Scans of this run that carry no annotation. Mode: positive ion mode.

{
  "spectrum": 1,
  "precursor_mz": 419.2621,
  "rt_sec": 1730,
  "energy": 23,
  "moz": [143.946,301.115,252.965,351.824,346.388,255.284],
  "y": [100,93,88,88,82,76]
}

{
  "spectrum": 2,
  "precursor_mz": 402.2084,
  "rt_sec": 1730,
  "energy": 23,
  "moz": [359.928,343.121,221.278,148.114,193.179,117.011],
  "y": [100,97,94,89,88,84]
}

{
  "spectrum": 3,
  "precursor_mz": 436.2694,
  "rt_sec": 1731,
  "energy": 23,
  "moz": [83.116,253.785,351.881,274.313,321.308],
  "y": [100,96,91,82,82]
}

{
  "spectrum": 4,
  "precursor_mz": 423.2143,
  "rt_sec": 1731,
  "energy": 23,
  "moz": [423.213,314.916,368.330,188.798,161.996],
  "y": [100,12,12,11,10]
}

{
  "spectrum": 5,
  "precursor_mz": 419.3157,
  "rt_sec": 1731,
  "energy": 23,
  "moz": [149.645,64.561,72.886,124.263,126.239,152.086,208.644,61.466,67.801,306.908],
  "y": [100,96,92,87,86,84,83,81,81,81]
}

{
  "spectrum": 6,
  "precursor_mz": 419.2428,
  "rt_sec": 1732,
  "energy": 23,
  "moz": [228.968,214.137,329.003,221.948,68.034],
  "y": [100,87,75,71,63]
}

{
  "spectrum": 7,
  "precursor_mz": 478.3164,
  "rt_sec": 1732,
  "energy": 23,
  "moz": [270.875,67.950,228.968,85.927],
  "y": [100,91,84,80]
}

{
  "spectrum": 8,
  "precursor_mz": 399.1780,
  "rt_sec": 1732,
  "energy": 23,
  "moz": [399.178,126.662,85.999,368.090,126.518,69.519,72.351,63.228,159.294,122.355],
  "y": [100,3,3,3,2,2,2,2,2,2]
}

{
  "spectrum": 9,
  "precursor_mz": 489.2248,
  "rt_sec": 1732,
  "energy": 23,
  "moz": [489.226,99.866,343.713,98.988,122.108,162.799,352.747],
  "y": [100,7,6,6,6,6,5]
}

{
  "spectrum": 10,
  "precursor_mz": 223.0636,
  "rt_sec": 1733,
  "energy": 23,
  "moz": [223.063,202.089,84.096,69.967,135.891,80.020,57.895],
  "y": [100,33,20,20,19,19,17]
}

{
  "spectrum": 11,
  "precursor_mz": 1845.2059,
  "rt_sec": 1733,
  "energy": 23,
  "moz": [228.966,271.136,1189.704,496.338,895.163,1211.624,949.634,214.832,386.232,634.507],
  "y": [100,28,27,26,23,23,22,22,22,21]
}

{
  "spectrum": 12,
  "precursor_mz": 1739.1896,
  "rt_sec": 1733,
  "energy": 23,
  "moz": [151.705,210.358,252.511,296.589,184.818,220.781,744.604,191.501],
  "y": [100,89,85,85,84,83,77,76]
}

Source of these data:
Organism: Homo sapiens
MS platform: Thermo Orbitrap Exploris 240
Preparation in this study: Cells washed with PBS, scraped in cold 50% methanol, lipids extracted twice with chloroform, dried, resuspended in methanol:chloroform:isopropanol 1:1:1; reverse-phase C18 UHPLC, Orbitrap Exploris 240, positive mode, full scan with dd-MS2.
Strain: HFF-hTERT fibroblasts
Material: cultured fibroblast cells
Time: 48 hours post infection
Treatment: HCMV infection (TB40/E-GFP)
This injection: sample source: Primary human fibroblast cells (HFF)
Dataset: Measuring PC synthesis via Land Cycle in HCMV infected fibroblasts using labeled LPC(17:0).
